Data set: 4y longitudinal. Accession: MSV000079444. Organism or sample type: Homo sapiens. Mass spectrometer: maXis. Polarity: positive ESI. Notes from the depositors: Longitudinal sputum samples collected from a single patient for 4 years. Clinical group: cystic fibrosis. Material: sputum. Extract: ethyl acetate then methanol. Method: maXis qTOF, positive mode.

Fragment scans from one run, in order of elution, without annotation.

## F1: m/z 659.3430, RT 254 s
mz[215.1391]=100
mz[581.6841]=57
mz[469.8176]=53
mz[540.8175]=52
mz[553.8495]=52
mz[574.2870]=52
mz[101.8640]=48
mz[202.0877]=48
mz[430.1926]=48
mz[630.8587]=47
mz[531.3207]=47
mz[159.0942]=45
mz[437.0846]=45
mz[219.1572]=44
mz[507.7740]=44
mz[280.1747]=43
mz[416.6744]=43
mz[360.1599]=42
mz[350.1572]=41
mz[516.0005]=41
mz[557.8708]=41
mz[213.1735]=40

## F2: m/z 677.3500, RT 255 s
mz[378.7537]=100
mz[201.1241]=96
mz[500.4147]=68
mz[611.8047]=60
mz[279.1663]=59
mz[526.3093]=58
mz[132.1044]=57
mz[558.2798]=57
mz[489.3729]=57
mz[527.9406]=57
mz[303.2090]=53
mz[417.1499]=53
mz[535.9088]=53
mz[579.7944]=53
mz[584.2716]=53
mz[677.3587]=52
mz[265.1544]=52
mz[279.1331]=52
mz[448.2335]=52
mz[468.2401]=51
mz[548.2341]=51
mz[570.7441]=50

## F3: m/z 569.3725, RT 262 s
mz[229.1525]=100
mz[509.9998]=47
mz[510.7472]=46
mz[215.1435]=45
mz[480.4938]=39
mz[490.8160]=36
mz[474.7656]=34
mz[430.8739]=33
mz[132.1022]=33
mz[492.5965]=33
mz[507.4960]=32
mz[429.3468]=32
mz[286.1492]=31
mz[415.8258]=31
mz[120.0779]=31
mz[400.8618]=31
mz[392.2302]=30
mz[285.0393]=29
mz[327.2358]=29
mz[427.9706]=29
mz[438.8589]=29
mz[443.9182]=28

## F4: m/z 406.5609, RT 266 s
mz[320.8410]=100
mz[356.4417]=92
mz[241.9474]=89
mz[328.8904]=89
mz[338.3890]=86
mz[294.9659]=85
mz[339.8953]=81
mz[366.1903]=81
mz[203.9139]=80
mz[218.8950]=80
mz[242.1517]=80
mz[327.8805]=80
mz[252.9003]=77
mz[201.1270]=76
mz[229.1232]=76
mz[380.1842]=76
mz[310.8740]=75
mz[342.9328]=74
mz[269.9267]=73
mz[375.8543]=73
mz[389.1935]=73
mz[282.8595]=71

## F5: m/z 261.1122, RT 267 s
mz[218.9391]=100
mz[200.9286]=94
mz[236.9459]=69
mz[133.9776]=60
mz[198.9286]=50
mz[188.9791]=50
mz[252.9605]=49
mz[210.9261]=40
mz[238.9450]=39
mz[115.9700]=38
mz[245.9385]=38
mz[156.9671]=37
mz[182.9353]=36
mz[185.8975]=35
mz[179.0051]=34
mz[248.9471]=34
mz[134.9469]=33
mz[128.9440]=32
mz[164.9253]=32
mz[208.9320]=32
mz[180.9221]=32
mz[232.8831]=31

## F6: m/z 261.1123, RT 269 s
mz[200.9285]=100
mz[218.9406]=47
mz[236.9467]=47
mz[254.9599]=40
mz[158.9712]=38
mz[101.9504]=34
mz[237.9449]=31
mz[215.9019]=27
mz[201.9279]=26
mz[218.9775]=22
mz[170.9663]=22
mz[246.1227]=22
mz[97.9887]=21
mz[219.9406]=21
mz[193.9386]=20
mz[210.9274]=20
mz[224.0782]=19
mz[240.9361]=19
mz[97.9611]=19
mz[197.0105]=19
mz[255.9765]=19
mz[162.0093]=19

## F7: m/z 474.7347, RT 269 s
mz[418.1907]=100
mz[346.6624]=61
mz[474.7339]=58
mz[347.1582]=31
mz[229.1564]=28
mz[414.2607]=26
mz[420.9999]=26
mz[319.8757]=23
mz[332.6620]=22
mz[391.3320]=22
mz[395.1873]=22
mz[339.1656]=22
mz[347.6591]=21
mz[219.0187]=21
mz[346.1763]=21
mz[452.2383]=21
mz[357.8484]=20
mz[383.6886]=20
mz[445.2484]=20
mz[176.1251]=19
mz[345.6859]=19
mz[369.6604]=19

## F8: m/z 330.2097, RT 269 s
mz[144.9929]=100
mz[254.9109]=44
mz[308.9085]=42
mz[232.9408]=38
mz[281.8863]=35
mz[205.9338]=35
mz[116.0001]=33
mz[307.8984]=33
mz[216.9091]=32
mz[290.8930]=32
mz[299.9016]=32
mz[259.9272]=31
mz[288.8894]=31
mz[305.8833]=31
mz[309.2269]=31
mz[176.9951]=31
mz[249.9026]=31
mz[198.0818]=30
mz[303.1258]=28
mz[226.2523]=28
mz[326.1315]=28
mz[198.9174]=27

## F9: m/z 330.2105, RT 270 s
mz[144.9932]=100
mz[230.9343]=50
mz[291.8975]=34
mz[260.9152]=33
mz[253.8571]=33
mz[214.0053]=31
mz[299.9153]=31
mz[184.0785]=28
mz[278.9303]=28
mz[255.8778]=27
mz[272.8841]=27
mz[269.9308]=27
mz[156.9377]=27
mz[136.0060]=26
mz[176.8892]=26
mz[192.9421]=26
mz[267.9027]=26
mz[251.9170]=25
mz[290.8996]=25
mz[212.9353]=23
mz[160.9320]=23
mz[170.9577]=23

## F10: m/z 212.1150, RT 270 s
mz[133.9799]=100
mz[206.0162]=50
mz[176.9813]=47
mz[142.9839]=37
mz[124.9717]=34
mz[158.9692]=34
mz[140.9622]=29
mz[134.9415]=29
mz[186.9654]=28
mz[144.0077]=24
mz[179.0850]=24
mz[170.9577]=22
mz[162.9810]=22
mz[162.9225]=22
mz[115.9701]=21
mz[157.9516]=20
mz[209.9603]=20
mz[122.9690]=19
mz[131.0611]=19
mz[199.9292]=19
mz[183.9138]=18
mz[116.9298]=18

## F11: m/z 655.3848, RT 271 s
mz[571.3345]=100
mz[472.2626]=62
mz[359.1736]=45
mz[473.2683]=35
mz[246.0905]=35
mz[590.7527]=27
mz[300.9191]=24
mz[622.3657]=24
mz[228.1753]=23
mz[261.1544]=22
mz[326.2636]=22
mz[585.4004]=22
mz[606.1028]=22
mz[228.1362]=21
mz[325.1941]=21
mz[572.4047]=21
mz[578.7598]=20
mz[502.8217]=19
mz[598.1135]=19
mz[441.2929]=19
mz[444.2747]=19
mz[214.1160]=19

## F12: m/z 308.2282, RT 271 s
mz[168.0695]=100
mz[308.2313]=66
mz[212.9236]=42
mz[203.0253]=41
mz[131.9375]=39
mz[240.9145]=39
mz[232.8861]=38
mz[222.9446]=38
mz[269.9215]=38
mz[168.2001]=36
mz[205.8795]=36
mz[248.9335]=36
mz[182.1099]=36
mz[236.9480]=36
mz[258.9175]=35
mz[260.9036]=34
mz[204.8784]=32
mz[210.9448]=32
mz[186.9246]=30
mz[272.9202]=29
mz[288.8928]=28
mz[158.9285]=28

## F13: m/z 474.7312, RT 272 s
mz[474.7323]=100
mz[418.1879]=71
mz[366.8838]=48
mz[393.8971]=46
mz[392.8926]=44
mz[356.3553]=43
mz[415.2740]=43
mz[339.1802]=40
mz[410.7078]=40
mz[445.0007]=40
mz[360.3375]=38
mz[418.6878]=38
mz[409.2048]=38
mz[369.6604]=37
mz[395.8885]=37
mz[430.8698]=37
mz[343.1650]=36
mz[369.1593]=36
mz[414.8309]=36
mz[339.8990]=36
mz[342.8223]=35
mz[374.7015]=35

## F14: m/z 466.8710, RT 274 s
mz[451.3415]=100
mz[352.8774]=92
mz[370.8877]=84
mz[368.8867]=75
mz[426.8350]=75
mz[372.8777]=64
mz[320.8802]=62
mz[401.8865]=61
mz[215.9633]=60
mz[388.1762]=60
mz[153.1315]=56
mz[388.9028]=56
mz[400.3599]=56
mz[407.8492]=56
mz[357.3629]=55
mz[393.8874]=55
mz[334.2756]=53
mz[304.8966]=53
mz[373.8506]=53
mz[428.8521]=53
mz[411.8480]=52
mz[309.8712]=49

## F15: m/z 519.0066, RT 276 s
mz[507.5083]=100
mz[416.8532]=70
mz[338.8541]=69
mz[334.9054]=61
mz[159.1168]=58
mz[470.8405]=58
mz[476.8319]=56
mz[348.8587]=55
mz[498.5199]=55
mz[282.1917]=53
mz[268.2421]=52
mz[451.4978]=52
mz[423.8428]=51
mz[439.8142]=51
mz[460.5076]=51
mz[386.4771]=50
mz[408.3678]=50
mz[445.3366]=50
mz[517.3079]=50
mz[425.9843]=49
mz[163.0368]=48
mz[402.3734]=47

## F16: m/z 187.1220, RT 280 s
mz[115.9672]=100
mz[135.9772]=58
mz[144.0042]=58
mz[139.9492]=56
mz[147.1088]=51
mz[118.9639]=46
mz[163.9683]=45
mz[155.0634]=44
mz[131.9512]=43
mz[144.9800]=42
mz[152.9556]=42
mz[158.9787]=41
mz[132.9315]=39
mz[98.9584]=39
mz[145.9812]=39
mz[174.9673]=38
mz[97.9946]=37
mz[133.9768]=37
mz[142.0287]=37
mz[107.9584]=36
mz[134.9423]=36
mz[120.9672]=34

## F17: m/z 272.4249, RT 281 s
mz[244.1372]=100
mz[253.1406]=52
mz[105.0675]=41
mz[214.9236]=39
mz[107.0847]=29
mz[203.9195]=27
mz[231.9316]=25
mz[224.8923]=25
mz[232.9317]=24
mz[155.0163]=24
mz[210.1016]=24
mz[211.9866]=24
mz[212.7523]=24
mz[178.9226]=24
mz[233.9016]=24
mz[241.9350]=24
mz[260.9196]=23
mz[235.1329]=22
mz[118.9943]=22
mz[201.1326]=22
mz[179.0584]=22
mz[202.9544]=22

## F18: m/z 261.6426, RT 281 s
mz[236.9489]=100
mz[218.9395]=71
mz[254.9602]=60
mz[200.9260]=55
mz[143.9971]=45
mz[202.9204]=38
mz[200.1037]=32
mz[195.0988]=29
mz[193.9442]=29
mz[106.9630]=27
mz[250.9198]=27
mz[220.9363]=26
mz[244.0104]=26
mz[162.9225]=25
mz[219.9327]=24
mz[198.9651]=24
mz[255.9510]=23
mz[160.9951]=23
mz[201.9250]=23
mz[231.9577]=22
mz[221.9295]=22
mz[238.9389]=22

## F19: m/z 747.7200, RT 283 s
mz[246.0918]=100
mz[255.1684]=73
mz[733.8447]=67
mz[648.2323]=63
mz[107.9646]=59
mz[201.0773]=59
mz[621.2133]=59
mz[279.1763]=57
mz[645.0136]=54
mz[679.2921]=52
mz[556.4990]=51
mz[603.3768]=51
mz[616.6977]=50
mz[621.7343]=50
mz[704.3688]=50
mz[649.7990]=50
mz[725.1100]=49
mz[533.2767]=48
mz[587.7815]=48
mz[622.7272]=48
mz[556.2643]=46
mz[648.9470]=46

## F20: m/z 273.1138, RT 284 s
mz[99.9859]=100
mz[97.9926]=84
mz[137.0007]=64
mz[177.0295]=61
mz[228.9722]=59
mz[261.9752]=59
mz[192.9421]=58
mz[133.0669]=57
mz[158.9322]=56
mz[137.1312]=55
mz[232.9378]=55
mz[204.0929]=54
mz[194.9071]=53
mz[230.9378]=53
mz[170.9290]=52
mz[234.9534]=51
mz[254.9205]=51
mz[189.9214]=50
mz[137.9388]=50
mz[242.9111]=50
mz[95.0849]=49
mz[239.9363]=49

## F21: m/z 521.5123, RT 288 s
mz[395.4872]=100
mz[409.1444]=54
mz[414.4836]=49
mz[408.8466]=44
mz[428.8480]=44
mz[442.4949]=44
mz[398.8560]=43
mz[410.8531]=43
mz[425.8118]=43
mz[400.1568]=39
mz[170.9759]=38
mz[424.4904]=38
mz[519.3287]=37
mz[457.8508]=37
mz[498.4931]=37
mz[427.8182]=36
mz[436.8600]=35
mz[293.1503]=33
mz[376.8891]=33
mz[452.0141]=33
mz[229.0600]=32
mz[411.8137]=32

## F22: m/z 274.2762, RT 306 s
mz[274.2761]=100
mz[256.2669]=42
mz[234.9530]=34
mz[257.2644]=27
mz[230.2472]=22
mz[106.0867]=22
mz[102.0933]=21
mz[158.9291]=20
mz[239.9477]=19
mz[170.9629]=17
mz[216.9468]=17
mz[204.9269]=15
mz[180.9462]=15
mz[240.9254]=14
mz[198.9315]=13
mz[202.9601]=13
mz[186.9164]=13
mz[213.9413]=13
mz[241.0566]=13
mz[212.2417]=13
mz[188.9736]=13
mz[204.9582]=13

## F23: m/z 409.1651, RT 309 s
mz[409.1662]=100
mz[256.8845]=25
mz[352.8757]=22
mz[334.8608]=21
mz[300.8639]=21
mz[214.9263]=20
mz[237.9551]=20
mz[351.0889]=20
mz[370.8824]=19
mz[370.8771]=18
mz[350.8763]=16
mz[316.8713]=16
mz[294.9181]=15
mz[317.8926]=15
mz[318.8798]=15
mz[270.8790]=15
mz[305.8833]=15
mz[212.9178]=14
mz[342.2440]=14
mz[292.9035]=14
mz[245.0716]=14
mz[328.9265]=14

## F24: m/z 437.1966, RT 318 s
mz[437.1932]=100
mz[329.8150]=20
mz[340.8206]=19
mz[408.3357]=19
mz[246.8539]=18
mz[361.8123]=18
mz[383.8446]=17
mz[264.9050]=17
mz[333.4065]=16
mz[408.8385]=16
mz[318.0736]=16
mz[327.3870]=16
mz[170.0403]=15
mz[291.8977]=15
mz[323.2267]=15
mz[341.2285]=15
mz[348.8699]=15
mz[393.8439]=15
mz[396.2410]=15
mz[285.3519]=15
mz[146.0269]=15
mz[360.3866]=15

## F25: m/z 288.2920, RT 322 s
mz[288.2908]=100
mz[202.0679]=56
mz[106.0903]=52
mz[198.9371]=48
mz[236.8910]=48
mz[173.0536]=47
mz[186.9055]=46
mz[244.9276]=45
mz[118.9922]=43
mz[180.9486]=42
mz[192.9145]=42
mz[207.9034]=41
mz[254.8823]=41
mz[102.0951]=41
mz[222.9030]=41
mz[234.9408]=40
mz[267.9130]=40
mz[132.9315]=39
mz[152.9542]=39
mz[224.9135]=39
mz[189.0229]=38
mz[216.9208]=38

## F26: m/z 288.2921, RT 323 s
mz[288.2896]=100
mz[221.9313]=45
mz[270.2799]=44
mz[244.2654]=36
mz[241.9040]=34
mz[136.9704]=32
mz[221.9028]=31
mz[212.9236]=31
mz[247.1385]=30
mz[281.1216]=27
mz[224.9042]=27
mz[121.0373]=24
mz[282.9131]=24
mz[115.0567]=24
mz[123.0578]=24
mz[202.0623]=24
mz[185.9165]=23
mz[236.9369]=23
mz[239.9376]=22
mz[134.9469]=22
mz[200.9256]=22
mz[227.9078]=21

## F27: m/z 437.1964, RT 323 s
mz[437.1966]=100
mz[361.3090]=35
mz[378.8466]=34
mz[316.8821]=31
mz[321.3902]=31
mz[410.8732]=30
mz[376.8891]=29
mz[358.8656]=28
mz[239.0308]=28
mz[262.9328]=28
mz[303.1119]=26
mz[339.3599]=26
mz[231.1642]=26
mz[296.9106]=25
mz[327.8733]=25
mz[299.8981]=25
mz[308.9155]=24
mz[357.9839]=24
mz[433.7830]=24
mz[288.9267]=23
mz[332.8853]=23
mz[358.3568]=23

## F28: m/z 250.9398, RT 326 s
mz[164.9228]=100
mz[234.9443]=79
mz[200.9490]=76
mz[192.9476]=74
mz[230.9392]=60
mz[165.9313]=50
mz[145.0210]=48
mz[204.9212]=47
mz[136.9448]=45
mz[176.9157]=45
mz[143.9946]=43
mz[241.9319]=42
mz[97.0689]=41
mz[198.9118]=41
mz[140.9918]=40
mz[170.9577]=40
mz[210.9448]=40
mz[109.0634]=38
mz[117.9978]=37
mz[128.0484]=37
mz[177.0348]=37
mz[170.9265]=36

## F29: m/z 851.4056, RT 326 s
mz[437.1978]=100
mz[818.6328]=17
mz[438.1966]=16
mz[639.2493]=13
mz[303.2298]=13
mz[716.8857]=13
mz[778.6805]=12
mz[548.2574]=12
mz[536.7938]=12
mz[515.3000]=11
mz[297.1953]=11
mz[408.1628]=11
mz[513.2330]=10
mz[660.2304]=10
mz[665.7135]=9
mz[676.2249]=9
mz[743.6572]=9
mz[749.1597]=9
mz[328.9301]=9
mz[809.0095]=9
mz[686.3492]=9
mz[602.7219]=9

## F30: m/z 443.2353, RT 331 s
mz[443.2304]=100
mz[256.9741]=40
mz[273.8482]=39
mz[195.0663]=35
mz[388.3535]=35
mz[414.1878]=35
mz[282.2807]=34
mz[342.9476]=32
mz[437.0264]=32
mz[191.0421]=31
mz[253.0776]=31
mz[265.1318]=30
mz[331.1225]=29
mz[276.8898]=29
mz[278.8472]=28
mz[348.8773]=28
mz[269.0935]=28
mz[338.8102]=27
mz[207.1093]=26
mz[377.1463]=26
mz[222.9119]=25
mz[326.9154]=25

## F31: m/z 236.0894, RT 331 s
mz[173.9385]=100
mz[218.9319]=62
mz[192.9559]=51
mz[148.0493]=50
mz[183.9543]=50
mz[161.0052]=49
mz[212.9120]=49
mz[128.9847]=48
mz[223.9442]=48
mz[193.9456]=46
mz[200.9830]=46
mz[157.9265]=45
mz[126.0429]=44
mz[155.9178]=44
mz[198.8978]=43
mz[190.1546]=42
mz[200.9489]=42
mz[186.9246]=41
mz[200.9274]=40
mz[152.9463]=39
mz[202.9884]=39
mz[203.9395]=39

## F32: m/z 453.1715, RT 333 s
mz[334.8716]=100
mz[348.8773]=56
mz[312.9019]=52
mz[315.9086]=50
mz[352.1562]=50
mz[319.1144]=49
mz[425.8569]=48
mz[319.8757]=47
mz[394.8596]=47
mz[201.0141]=45
mz[290.8975]=45
mz[188.9709]=44
mz[144.9779]=44
mz[311.8819]=44
mz[409.1805]=44
mz[412.8362]=44
mz[301.0711]=43
mz[329.8330]=42
mz[376.8698]=41
mz[404.3399]=41
mz[376.8427]=40
mz[121.0263]=39

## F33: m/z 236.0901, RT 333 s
mz[218.9716]=100
mz[218.9383]=98
mz[212.9513]=84
mz[213.9369]=81
mz[177.9841]=80
mz[212.9207]=78
mz[135.0821]=77
mz[185.9165]=76
mz[131.0042]=74
mz[187.9464]=74
mz[192.9725]=74
mz[121.0285]=73
mz[138.9715]=71
mz[152.9345]=71
mz[199.9939]=71
mz[130.9814]=69
mz[197.9698]=68
mz[234.1330]=68
mz[136.0844]=66
mz[164.9254]=66
mz[195.0294]=66
mz[193.9386]=64

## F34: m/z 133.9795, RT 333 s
mz[116.9355]=100
mz[121.0898]=94
mz[115.9696]=71
mz[88.9537]=55
mz[110.9756]=43
mz[120.0823]=40
mz[97.9611]=39
mz[113.9684]=32
mz[106.0623]=29
mz[119.0747]=29
mz[124.0156]=29

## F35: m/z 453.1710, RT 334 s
mz[370.8928]=100
mz[386.3558]=69
mz[372.8854]=69
mz[315.6610]=64
mz[363.3927]=60
mz[365.3263]=60
mz[409.1766]=59
mz[358.8656]=58
mz[396.8752]=58
mz[280.8614]=56
mz[301.8797]=55
mz[339.8550]=54
mz[364.8738]=54
mz[368.8933]=54
mz[388.8007]=54
mz[453.1696]=54
mz[256.3109]=51
mz[352.8680]=51
mz[357.9199]=51
mz[334.8799]=50
mz[169.0452]=48
mz[274.8932]=48

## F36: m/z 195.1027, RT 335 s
mz[121.0288]=100
mz[95.0482]=72
mz[116.9309]=34
mz[174.9762]=28
mz[138.9508]=21
mz[125.9357]=20
mz[97.9867]=19
mz[105.0706]=19
mz[149.0669]=17
mz[154.9494]=15
mz[128.9553]=14
mz[170.9655]=14
mz[127.0100]=14
mz[120.9453]=13
mz[134.9389]=13
mz[96.0500]=12
mz[169.9236]=12
mz[192.9283]=10
mz[121.1468]=5

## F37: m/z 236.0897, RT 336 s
mz[135.0823]=100
mz[201.9378]=98
mz[99.9879]=95
mz[147.0388]=94
mz[152.9566]=88
mz[161.9510]=86
mz[172.0732]=85
mz[131.0429]=83
mz[151.0501]=83
mz[154.9965]=83
mz[163.0496]=83
mz[164.9279]=83
mz[109.0967]=81
mz[180.9649]=81
mz[200.9210]=81
mz[114.0343]=79
mz[136.9937]=77
mz[140.0316]=77
mz[200.9548]=74
mz[131.0042]=73
mz[119.0855]=71
mz[225.0206]=71

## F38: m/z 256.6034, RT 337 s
mz[234.9401]=100
mz[135.0835]=95
mz[107.0861]=79
mz[158.9963]=60
mz[97.9926]=41
mz[110.9763]=40
mz[236.9518]=35
mz[252.9486]=34
mz[140.9828]=33
mz[250.9457]=30
mz[186.0902]=29
mz[119.0861]=27
mz[123.0402]=26
mz[196.9239]=26
mz[222.9357]=26
mz[169.0556]=25
mz[163.0536]=25
mz[142.0430]=24
mz[142.0605]=24
mz[102.0127]=23
mz[239.9337]=23
mz[242.7219]=23

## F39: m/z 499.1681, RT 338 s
mz[437.1980]=100
mz[124.9927]=44
mz[365.0905]=33
mz[438.2026]=30
mz[277.0774]=29
mz[319.0856]=26
mz[203.0272]=24
mz[231.0152]=23
mz[416.8451]=23
mz[142.9969]=21
mz[340.8867]=19
mz[368.8343]=18
mz[306.9005]=17
mz[184.0785]=16
mz[336.9810]=16
mz[364.1442]=16
mz[428.8438]=16
mz[235.0719]=16
mz[334.9782]=15
mz[451.1386]=15
mz[366.0913]=15
mz[252.0655]=15

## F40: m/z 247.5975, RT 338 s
mz[110.9722]=100
mz[135.0812]=93
mz[107.0865]=85
mz[140.9829]=69
mz[98.9750]=60
mz[130.9996]=59
mz[119.0857]=58
mz[149.0365]=50
mz[211.9838]=48
mz[233.0502]=45
mz[133.0463]=44
mz[235.0854]=44
mz[167.9124]=44
mz[91.0551]=43
mz[138.0369]=43
mz[144.9779]=41
mz[223.0308]=40
mz[142.0467]=39
mz[124.9931]=38
mz[164.9228]=37
mz[115.0012]=37
mz[162.9352]=37

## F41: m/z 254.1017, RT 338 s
mz[234.9405]=100
mz[171.9584]=54
mz[216.9384]=42
mz[236.9481]=36
mz[158.9285]=35
mz[186.9259]=32
mz[201.9407]=29
mz[127.9448]=29
mz[230.9347]=29
mz[210.9448]=28
mz[181.9166]=28
mz[206.9833]=27
mz[249.0287]=27
mz[231.9365]=26
mz[181.1068]=26
mz[186.9028]=26
mz[101.9484]=25
mz[218.9260]=25
mz[244.9720]=25
mz[150.9719]=25
mz[197.0077]=24
mz[208.9349]=24

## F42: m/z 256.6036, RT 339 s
mz[135.0855]=100
mz[216.9289]=87
mz[218.9343]=62
mz[252.9527]=57
mz[156.0464]=48
mz[209.0385]=47
mz[231.9365]=47
mz[169.0504]=45
mz[125.0617]=45
mz[226.1895]=45
mz[196.9630]=44
mz[181.0693]=43
mz[189.0311]=43
mz[128.9853]=42
mz[194.9113]=41
mz[146.9760]=41
mz[223.9234]=40
mz[150.9830]=39
mz[107.0855]=38
mz[227.0673]=38
mz[253.9491]=38
mz[222.9283]=38

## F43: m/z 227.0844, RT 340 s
mz[182.9434]=100
mz[135.0814]=78
mz[165.9365]=54
mz[98.9802]=52
mz[130.0492]=52
mz[142.9559]=52
mz[119.9602]=49
mz[129.0570]=49
mz[209.0068]=49
mz[204.9436]=48
mz[162.9429]=47
mz[123.0357]=46
mz[172.9280]=46
mz[101.9494]=46
mz[190.9596]=46
mz[169.0556]=44
mz[200.9464]=44
mz[141.9623]=43
mz[169.0996]=43
mz[110.9821]=41
mz[162.0125]=40
mz[173.9371]=39

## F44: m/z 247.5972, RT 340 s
mz[135.0813]=100
mz[107.0850]=50
mz[140.9857]=45
mz[119.0855]=35
mz[212.9178]=33
mz[98.9752]=30
mz[188.9271]=26
mz[149.0316]=25
mz[112.0411]=25
mz[156.0474]=25
mz[160.0480]=24
mz[143.0336]=23
mz[125.0239]=23
mz[181.0747]=23
mz[115.0321]=22
mz[201.9294]=22
mz[169.0519]=22
mz[191.9399]=22
mz[177.8567]=22
mz[136.0821]=21
mz[147.0436]=21
mz[150.0465]=21

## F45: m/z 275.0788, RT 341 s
mz[135.0807]=100
mz[107.0881]=93
mz[169.0529]=89
mz[198.9315]=88
mz[152.9554]=49
mz[252.9656]=49
mz[105.0733]=42
mz[177.0083]=42
mz[161.1391]=41
mz[234.9560]=41
mz[258.9111]=41
mz[135.0440]=40
mz[143.0338]=38
mz[141.0367]=38
mz[222.0570]=37
mz[186.9204]=37
mz[221.0025]=37
mz[249.9466]=37
mz[132.9843]=36
mz[152.9412]=36
mz[187.9327]=35
mz[188.9736]=34

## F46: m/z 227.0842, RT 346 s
mz[143.9970]=100
mz[128.9886]=75
mz[91.0570]=66
mz[141.0391]=62
mz[172.0054]=61
mz[134.0306]=60
mz[179.2182]=59
mz[155.9189]=58
mz[174.9791]=58
mz[184.1082]=58
mz[200.9407]=58
mz[160.0470]=56
mz[211.9548]=55
mz[122.1191]=54
mz[178.9093]=54
mz[185.0464]=54
mz[111.0217]=53
mz[135.0868]=52
mz[191.9399]=52
mz[208.1732]=51
mz[97.9887]=49
mz[101.9504]=49

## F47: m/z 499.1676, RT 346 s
mz[437.1960]=100
mz[235.0658]=83
mz[337.0987]=73
mz[265.0716]=65
mz[453.1680]=62
mz[185.0123]=57
mz[231.0225]=56
mz[370.8858]=55
mz[237.0901]=54
mz[233.0494]=53
mz[167.0072]=53
mz[332.9669]=53
mz[154.9998]=50
mz[440.9627]=50
mz[204.0247]=50
mz[136.9878]=48
mz[251.0585]=48
mz[252.0339]=48
mz[326.0883]=48
mz[129.1022]=47
mz[144.9827]=47
mz[115.0845]=47

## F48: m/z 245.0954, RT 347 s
mz[135.0819]=100
mz[107.0855]=55
mz[110.9766]=46
mz[169.0544]=31
mz[156.0389]=30
mz[98.9772]=25
mz[134.0329]=25
mz[143.9963]=25
mz[128.9902]=23
mz[231.9456]=22
mz[96.0218]=19
mz[147.0364]=18
mz[87.0166]=18
mz[123.0424]=18
mz[212.9244]=17
mz[239.9431]=17
mz[118.1427]=17
mz[135.0371]=17
mz[136.9901]=17
mz[124.9972]=17
mz[141.0343]=16
mz[181.9166]=16

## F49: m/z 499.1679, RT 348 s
mz[233.0482]=100
mz[319.0862]=88
mz[337.0941]=85
mz[471.1645]=72
mz[251.0609]=68
mz[185.0104]=63
mz[472.1712]=49
mz[259.0637]=48
mz[110.9763]=47
mz[231.0236]=44
mz[293.0679]=43
mz[453.1656]=41
mz[437.1932]=39
mz[143.0005]=38
mz[331.8711]=37
mz[271.9118]=35
mz[247.0661]=33
mz[170.9967]=32
mz[320.1050]=32
mz[187.0171]=32
mz[326.0344]=31
mz[438.2004]=31

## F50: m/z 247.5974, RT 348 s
mz[107.0860]=100
mz[135.0806]=91
mz[169.0524]=34
mz[110.9765]=29
mz[155.0028]=29
mz[98.9766]=23
mz[136.0822]=23
mz[140.9863]=21
mz[156.0418]=20
mz[112.9911]=16
mz[185.0148]=16
mz[178.0558]=15
mz[134.0283]=15
mz[158.9963]=14
mz[117.0506]=14
mz[143.0017]=13
mz[191.0366]=12
mz[233.0489]=12
mz[160.0445]=12
mz[163.0546]=12
mz[120.0998]=11
mz[123.0402]=10

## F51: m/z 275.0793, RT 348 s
mz[169.0505]=100
mz[135.0796]=94
mz[107.0859]=44
mz[216.9426]=33
mz[156.0462]=32
mz[119.0870]=26
mz[162.9378]=26
mz[191.0394]=25
mz[154.9990]=24
mz[152.9502]=21
mz[263.0393]=20
mz[250.9135]=19
mz[272.9136]=19
mz[178.0345]=17
mz[246.9164]=17
mz[186.0223]=17
mz[182.8842]=17
mz[214.9176]=17
mz[230.9536]=17
mz[200.9774]=17
mz[234.9541]=17
mz[110.9759]=16

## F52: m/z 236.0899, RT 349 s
mz[135.0795]=100
mz[107.0863]=91
mz[108.0908]=85
mz[200.9453]=63
mz[140.9886]=62
mz[124.9922]=61
mz[218.9435]=55
mz[128.9892]=54
mz[195.1267]=49
mz[197.9502]=40
mz[201.9520]=38
mz[164.9263]=37
mz[234.1970]=36
mz[87.0178]=35
mz[109.0946]=35
mz[222.9476]=35
mz[119.0877]=35
mz[178.0531]=35
mz[152.9936]=33
mz[216.9332]=32
mz[218.8833]=32
mz[155.0060]=31

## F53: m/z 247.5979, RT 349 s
mz[135.0815]=100
mz[110.9754]=33
mz[107.0864]=32
mz[155.0031]=22
mz[136.0856]=19
mz[98.9762]=18
mz[169.0508]=15
mz[156.0428]=14
mz[105.0697]=13
mz[124.9921]=13
mz[203.0255]=12
mz[136.9960]=11
mz[133.0430]=11
mz[233.0491]=10
mz[140.9872]=10
mz[143.0013]=8
mz[119.0883]=8
mz[128.9865]=8
mz[185.0134]=7
mz[158.9971]=7
mz[209.0509]=7
mz[178.0524]=7

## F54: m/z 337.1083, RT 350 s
mz[294.9068]=100
mz[258.8962]=78
mz[258.8717]=73
mz[276.9064]=68
mz[312.9120]=65
mz[154.9693]=57
mz[119.9798]=52
mz[258.8826]=50
mz[215.0110]=47
mz[107.0896]=47
mz[317.9210]=47
mz[332.9161]=46
mz[184.0218]=44
mz[232.8588]=44
mz[221.8939]=42
mz[222.9981]=42
mz[269.9561]=42
mz[309.9097]=42
mz[318.9402]=42
mz[179.0877]=41
mz[183.0350]=40
mz[206.8974]=40

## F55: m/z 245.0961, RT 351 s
mz[135.0812]=100
mz[107.0856]=53
mz[110.9744]=33
mz[209.9257]=21
mz[98.9761]=20
mz[136.9900]=19
mz[154.9987]=18
mz[181.0774]=14
mz[123.0313]=14
mz[191.0397]=14
mz[227.0553]=13
mz[124.0356]=13
mz[114.0352]=13
mz[143.0364]=13
mz[150.0465]=12
mz[206.9232]=12
mz[221.9562]=12
mz[175.0307]=12
mz[201.9435]=12
mz[144.0004]=12
mz[147.0401]=12
mz[191.9415]=12

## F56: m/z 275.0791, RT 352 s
mz[135.0803]=100
mz[169.0522]=69
mz[114.0282]=40
mz[214.9170]=39
mz[180.9474]=32
mz[185.0118]=28
mz[224.9042]=25
mz[115.0076]=23
mz[178.0558]=22
mz[230.9243]=22
mz[98.9762]=21
mz[194.9115]=21
mz[216.9413]=21
mz[177.1699]=21
mz[142.0477]=20
mz[211.0199]=20
mz[236.9339]=20
mz[141.0438]=19
mz[152.9549]=19
mz[185.9083]=19
mz[95.9876]=18
mz[251.9328]=18

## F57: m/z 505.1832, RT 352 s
mz[437.1942]=100
mz[353.8726]=24
mz[255.0508]=23
mz[366.8723]=23
mz[317.9600]=20
mz[332.8924]=20
mz[461.8411]=20
mz[194.9960]=19
mz[434.8614]=19
mz[429.8294]=19
mz[438.1971]=19
mz[281.0816]=18
mz[352.8549]=18
mz[370.8856]=18
mz[484.2661]=18
mz[503.3663]=18
mz[181.0506]=17
mz[397.8511]=17
mz[439.1946]=17
mz[368.8840]=16
mz[386.1798]=16
mz[503.1743]=16

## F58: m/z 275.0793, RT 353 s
mz[134.9450]=100
mz[169.0523]=80
mz[178.0611]=80
mz[156.0439]=75
mz[135.0812]=63
mz[162.9392]=60
mz[234.9574]=57
mz[194.9404]=49
mz[233.9351]=43
mz[105.0277]=42
mz[230.9615]=41
mz[178.9838]=40
mz[226.9384]=39
mz[147.9185]=39
mz[256.8944]=39
mz[217.9127]=38
mz[99.9894]=38
mz[203.9196]=38
mz[131.0429]=37
mz[143.0148]=37
mz[182.9407]=37
mz[224.9311]=37

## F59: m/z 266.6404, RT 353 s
mz[135.0813]=100
mz[156.0444]=60
mz[184.0738]=56
mz[178.0611]=43
mz[169.0528]=40
mz[127.0055]=35
mz[136.0849]=34
mz[222.9298]=29
mz[185.0127]=28
mz[173.0146]=26
mz[213.9209]=25
mz[221.9323]=24
mz[250.9514]=24
mz[170.0559]=24
mz[91.0532]=23
mz[149.0365]=23
mz[188.9326]=23
mz[124.9816]=23
mz[147.0388]=23
mz[128.9869]=22
mz[140.9878]=22
mz[148.0420]=22

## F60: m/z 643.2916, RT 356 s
mz[643.2838]=100
mz[283.0229]=81
mz[463.2314]=45
mz[265.0126]=41
mz[464.2324]=35
mz[625.2894]=35
mz[503.8129]=33
mz[426.8391]=32
mz[338.2755]=32
mz[458.3577]=31
mz[339.0520]=30
mz[226.1176]=29
mz[338.8798]=28
mz[492.8042]=26
mz[565.1475]=26
mz[597.1356]=26
mz[337.2587]=25
mz[223.1408]=24
mz[383.2638]=24
mz[394.9388]=24
mz[483.2068]=24
mz[534.1826]=24

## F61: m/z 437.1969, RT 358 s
mz[437.1992]=100
mz[303.1232]=63
mz[260.1038]=19
mz[335.8968]=13
mz[128.9553]=12
mz[365.3568]=12
mz[370.3648]=12
mz[370.8782]=12
mz[261.8689]=12
mz[334.9892]=11
mz[135.0810]=11
mz[328.9029]=11
mz[380.9025]=11
mz[158.9963]=10
mz[182.9919]=10
mz[337.8327]=10
mz[386.6806]=10
mz[154.9431]=10
mz[266.9269]=10
mz[305.1075]=10
mz[333.9300]=10
mz[245.0311]=10

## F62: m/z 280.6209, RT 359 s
mz[184.0711]=100
mz[112.9938]=56
mz[124.9982]=46
mz[192.9599]=35
mz[166.0639]=33
mz[162.9445]=29
mz[210.9709]=26
mz[184.9354]=23
mz[181.0291]=22
mz[261.9333]=22
mz[279.1164]=21
mz[175.1492]=21
mz[260.9286]=21
mz[136.9332]=21
mz[190.9211]=21
mz[161.0644]=20
mz[185.0772]=20
mz[223.9621]=20
mz[259.1257]=20
mz[252.9162]=20
mz[171.1138]=19
mz[240.0195]=19

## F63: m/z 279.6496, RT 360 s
mz[184.0730]=100
mz[125.0021]=61
mz[240.1018]=44
mz[181.0302]=41
mz[152.9528]=40
mz[136.9291]=40
mz[234.9103]=38
mz[118.9191]=37
mz[166.0595]=33
mz[101.9498]=33
mz[154.9437]=29
mz[185.1087]=26
mz[271.1509]=26
mz[104.1067]=25
mz[228.9817]=25
mz[203.0310]=23
mz[131.9993]=22
mz[153.9527]=22
mz[261.9655]=22
mz[162.9494]=22
mz[189.0065]=22
mz[136.0821]=21
